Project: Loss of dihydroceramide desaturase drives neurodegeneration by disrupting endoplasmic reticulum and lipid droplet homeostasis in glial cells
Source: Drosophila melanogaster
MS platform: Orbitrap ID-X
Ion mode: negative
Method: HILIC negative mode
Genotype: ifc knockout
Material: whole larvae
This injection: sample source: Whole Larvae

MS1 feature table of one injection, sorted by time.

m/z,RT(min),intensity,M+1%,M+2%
87.009,13.09,1.3e4,-,-
83.025,13.10,4.7e4,-,-
157.052,13.11,1.9e4,-,-
94.981,13.12,1.8e5,-,-
128.035,13.12,9.1e4,-,-
92.025,13.12,1.8e4,4,-
112.986,13.12,1.7e4,-,-
112.052,13.13,4.4e4,-,-
113.036,13.14,2.5e4,-,-
91.030,13.15,4.4e4,-,-
103.040,13.15,3.9e4,-,-
82.030,13.15,2.5e4,-,-
92.025,13.18,1.8e4,-,-
178.051,13.20,9.0e4,-,-
196.939,13.20,4.0e4,-,-
91.030,13.21,4.3e4,-,-
178.051,13.24,8.7e4,-,-
141.021,13.24,4.4e4,-,-
135.045,13.24,3.5e4,-,-
87.009,13.24,1.4e4,-,-
119.025,13.25,3.2e4,-,-
94.993,13.25,2.5e4,-,-
94.981,13.28,1.7e5,-,-
74.025,13.29,2.8e4,-,-
114.936,13.30,1.4e4,-,-
156.946,13.33,1.9e5,-,-
94.981,13.33,1.7e5,-,-
91.022,13.33,1.2e5,-,-
134.047,13.33,2.0e4,-,-
103.040,13.34,4.0e4,-,-
113.036,13.34,2.6e4,-,-
105.936,13.34,1.2e4,-,-
91.022,13.38,1.3e5,-,-
178.051,13.39,8.8e4,-,-
196.939,13.39,3.9e4,-,-
94.981,13.40,1.7e5,-,-
112.052,13.40,4.4e4,-,-
159.031,13.40,1.8e4,-,-
87.009,13.40,1.4e4,-,-
119.025,13.43,3.0e4,-,-
92.025,13.43,1.8e4,5,-
82.030,13.46,2.5e4,-,-
90.010,13.47,3.2e4,5,-
119.025,13.47,3.2e4,-,-
135.045,13.48,3.8e4,-,-
113.036,13.48,2.5e4,-,-
116.072,13.48,2.3e4,-,-
178.051,13.49,9.2e4,-,-
130.087,13.49,5.1e4,-,-
196.939,13.49,3.9e4,-,-
148.040,13.49,1.6e4,-,-
130.041,13.51,1.3e4,-,-
94.981,13.52,1.7e5,-,-
88.041,13.52,8.2e4,4,-
94.993,13.52,2.7e4,-,-
103.040,13.53,4.0e4,-,-
114.936,13.55,1.3e4,-,-
135.045,13.56,3.7e4,-,-
94.013,13.56,1.3e4,-,-
113.036,13.57,2.7e4,-,-
95.025,13.57,1.5e4,-,-
82.030,13.58,2.7e4,-,-
112.052,13.60,4.5e4,-,-
118.051,13.60,1.3e4,-,-
91.030,13.61,4.5e4,-,-
157.052,13.61,1.9e4,-,-
94.993,13.64,3.0e4,-,-
178.051,13.65,9.0e4,5,-
82.030,13.65,2.6e4,-,-
113.036,13.69,2.5e4,-,-
82.030,13.70,2.6e4,-,-
128.035,13.71,9.4e4,-,-
119.025,13.71,2.9e4,-,-
121.041,13.71,2.1e4,-,-
94.981,13.72,1.7e5,-,-
103.040,13.72,3.9e4,-,-
135.045,13.72,3.5e4,-,-
91.022,13.79,1.3e5,-,-
82.030,13.79,2.7e4,-,-
94.981,13.80,1.7e5,-,-
94.993,13.80,3.8e4,-,-
119.025,13.81,2.7e4,-,-
91.022,13.82,1.4e5,14,-
196.939,13.82,3.6e4,-,-
94.981,13.83,1.8e5,-,-
178.051,13.83,8.6e4,-,-
91.030,13.83,4.4e4,-,-
118.051,13.83,1.3e4,-,-
128.035,13.84,8.7e4,-,-
135.045,13.84,3.7e4,-,-
112.052,13.85,4.1e4,-,-
91.022,13.86,1.3e5,-,-
121.041,13.86,1.7e4,-,-
157.052,13.91,1.6e4,-,-
94.981,13.92,1.7e5,-,-
196.939,13.92,3.5e4,-,-
157.052,13.94,1.5e4,-,-
135.045,13.95,3.7e4,-,-
121.041,13.95,2.1e4,-,-
94.981,13.96,1.7e5,-,-
